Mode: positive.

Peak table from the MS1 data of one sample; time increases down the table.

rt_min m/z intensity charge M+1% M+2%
0.66 460.183 1.0e4 - - -
0.66 477.466 9.0e3 1 31 -
0.66 475.412 8.5e3 - - -
0.66 495.325 8.2e3 - - -
0.66 487.378 8.0e3 - - -
0.66 458.964 8.0e3 - - -
0.66 495.365 7.8e3 2 47 -
0.66 486.307 7.7e3 - - -
0.66 460.255 7.6e3 - - -
0.66 454.822 7.3e3 - - -
0.66 489.465 6.6e3 - - -
0.66 491.029 6.6e3 - - -
0.66 451.287 6.4e3 - - -
0.66 463.230 6.3e3 - - -
0.66 488.325 6.3e3 - - -
0.66 463.413 5.5e3 - - -
0.66 491.482 5.3e3 - - -
0.66 472.958 4.7e3 - - -
0.66 454.428 4.7e3 - - -
0.66 452.196 4.6e3 - - -
0.66 496.291 4.6e3 - - -
0.66 472.875 4.4e3 - - -
0.66 491.294 4.3e3 - - -
0.66 464.904 4.2e3 - - -
0.66 497.861 4.0e3 - - -
0.66 490.887 3.9e3 - - -
0.66 487.110 3.9e3 - - -
0.66 492.549 3.8e3 - - -
0.66 496.944 3.7e3 - - -
0.66 493.948 3.4e3 2 85 -
0.66 499.862 3.4e3 - - -
0.66 475.898 2.9e3 - - -
0.66 488.844 2.8e3 - - -
0.66 491.462 2.7e3 - - -
0.67 474.327 3.3e4 - - -
0.67 470.420 2.8e4 - - -
0.67 453.393 2.7e4 - - -
0.67 452.363 2.6e4 - - -
0.67 479.372 2.5e4 1 33 -
0.67 453.358 2.5e4 - - -
0.67 463.340 2.4e4 1 22 -
0.67 456.404 2.1e4 - - -
0.67 481.345 2.1e4 - - -
0.67 493.279 1.6e4 - - -
0.67 477.396 1.6e4 2 78 -
0.67 459.382 1.4e4 1 36 -
0.67 487.448 1.4e4 1 44 -
0.67 482.861 1.3e4 - - -
0.67 467.335 1.2e4 - - -
0.67 469.442 1.2e4 - - -
0.67 499.311 1.1e4 - - -
0.67 492.955 1.1e4 - - -
0.67 467.204 1.1e4 - - -
0.67 465.234 1.1e4 1 40 -
0.67 460.415 1.0e4 - - -
0.67 459.200 1.0e4 - - -
0.67 462.393 9.9e3 - - -
0.67 467.445 9.5e3 - - -
0.67 465.896 9.5e3 - - -
0.67 476.409 8.7e3 - - -
0.67 471.200 8.5e3 - - -
0.67 473.198 7.6e3 - - -
0.67 462.903 6.6e3 - - -
0.67 463.397 6.6e3 - - -
0.67 480.351 6.4e3 - - -
0.67 488.360 6.4e3 - - -
0.67 456.244 6.2e3 - - -
0.67 469.865 4.9e3 - - -
0.67 452.298 4.9e3 - - -
0.67 491.429 4.3e3 - - -
0.67 478.989 4.2e3 - - -
0.67 499.891 4.1e3 - - -
0.67 493.883 4.1e3 - - -
0.67 477.225 4.0e3 - - -
0.67 477.151 2.9e3 - - -
0.67 481.497 2.7e3 - - -
0.69 452.395 3.4e4 - - -
0.69 497.360 3.1e4 - - -
0.69 466.397 2.9e4 - - -
0.69 481.260 2.7e4 - - -
0.69 482.366 2.4e4 - - -
0.69 492.376 2.3e4 2 88 -
0.69 471.236 2.2e4 - - -
0.69 477.246 1.8e4 - - -
0.69 491.315 1.8e4 - - -
0.69 470.259 1.7e4 1 51 -
0.69 495.345 1.7e4 - - -
0.69 459.306 1.6e4 - - -
0.69 471.345 1.5e4 - - -
0.69 494.392 1.5e4 - - -
0.69 451.340 1.4e4 - - -
0.69 475.450 1.4e4 - - -
0.69 461.322 1.4e4 1 39 -
0.69 491.838 1.3e4 - - -
0.69 489.864 1.3e4 - - -
0.69 476.375 1.2e4 - - -
0.69 463.448 1.2e4 - - -
0.69 477.872 1.1e4 - - -
0.69 450.980 1.1e4 - - -
0.69 456.784 1.0e4 - - -
0.69 475.283 9.1e3 - - -
0.69 471.288 8.8e3 - - -
0.69 495.978 8.0e3 - - -
0.69 482.391 7.9e3 - - -
0.69 477.282 7.8e3 - - -
0.69 496.509 7.3e3 - - -
0.69 466.955 6.6e3 - - -
0.69 471.853 6.5e3 - - -
0.69 491.910 6.5e3 3 143 -
0.69 456.276 6.0e3 - - -
0.69 478.901 6.0e3 - - -
0.69 494.882 5.9e3 - - -
0.69 455.207 5.9e3 - - -
0.69 458.402 5.7e3 - - -
0.69 470.872 4.8e3 - - -
0.69 457.240 4.7e3 - - -
0.69 482.226 4.5e3 - - -
0.69 487.913 4.4e3 - - -
0.69 455.390 4.3e3 - - -
0.69 478.285 4.2e3 - - -
0.69 465.189 4.1e3 - - -
0.69 473.829 4.0e3 - - -
0.69 451.944 4.0e3 3 109 -
0.69 490.428 4.0e3 - - -
0.69 468.948 3.9e3 - - -
0.69 472.419 3.9e3 - - -
0.69 471.455 3.5e3 - - -
0.69 467.502 3.4e3 - - -
0.69 471.897 3.2e3 - - -
0.69 456.950 3.1e3 - - -
0.69 452.997 3.0e3 - - -
0.73 546.529 3.6e4 - - -
0.75 528.264 3.5e4 - - -
2.38 1016.707 2.3e4 - - -
2.38 1019.956 1.7e4 - - -
2.38 1007.534 1.6e4 - - -
2.38 1013.374 1.0e4 - - -
2.38 1024.517 9.4e3 - - -
2.38 1014.253 7.6e3 - - -
2.40 1022.001 2.6e4 - - -
2.40 1025.773 2.3e4 - - -
2.40 1014.944 2.1e4 - - -
2.40 1006.714 1.9e4 - - -
2.40 1036.292 1.2e4 - - -
2.41 1023.698 3.1e4 1 77 -
2.41 1012.770 3.0e4 - - -
2.41 1013.817 2.9e4 - - -
2.41 1027.556 2.7e4 - - -
2.41 1026.828 2.5e4 - - -
2.41 1020.747 2.3e4 - - -
2.41 1044.873 2.1e4 - - -
2.41 1020.802 1.8e4 - - -
2.41 1030.972 1.5e4 - - -
2.41 1001.430 1.3e4 - - -
2.41 1031.493 1.3e4 - - -
2.41 1015.460 1.3e4 - - -
2.41 1004.200 1.2e4 - - -
2.41 1002.209 1.1e4 - - -
2.41 1016.013 1.1e4 - - -
2.41 1012.655 1.0e4 - - -
2.41 1023.991 1.0e4 - - -
2.41 1039.495 9.9e3 - - -
2.41 1015.399 9.0e3 - - -
2.42 1020.872 3.3e4 1 31 -
2.42 1030.735 2.9e4 - - -
2.42 1029.787 2.8e4 - - -
2.42 1013.564 2.3e4 - - -
2.42 1003.832 2.3e4 - - -
2.42 1038.603 2.1e4 - - -
2.42 1012.557 1.8e4 - - -
2.42 1003.944 1.5e4 - - -
2.42 1022.527 1.4e4 - - -
2.42 1027.777 1.2e4 - - -
2.42 1014.872 9.4e3 - - -
2.42 1025.333 8.7e3 - - -
2.42 1028.018 6.8e3 - - -
2.43 1045.684 3.4e4 - - -
2.43 1017.787 2.5e4 - - -
2.43 1011.862 1.9e4 - - -
2.43 1043.554 1.8e4 1 85 -
2.43 1037.659 1.1e4 - - -
2.44 1031.592 3.4e4 - - -
2.44 1039.891 1.6e4 1 86 -
2.44 1012.933 1.4e4 - - -
2.44 1028.956 1.1e4 - - -
2.46 1039.761 3.0e4 - - -
2.46 1014.823 2.7e4 - - -
2.46 1042.867 2.5e4 - - -
2.46 1014.563 2.3e4 - - -
2.46 1011.546 1.8e4 - - -
2.46 1007.438 1.7e4 - - -
2.46 1029.571 1.7e4 - - -
2.46 1034.538 1.6e4 - - -
2.46 1049.013 1.5e4 - - -
2.46 1018.433 1.4e4 2 191 -
2.46 1030.877 1.4e4 2 72 -
2.46 1041.422 1.3e4 - - -
2.46 1032.539 1.3e4 - - -
2.47 1018.722 3.2e4 - - -
2.47 1017.716 3.0e4 - - -
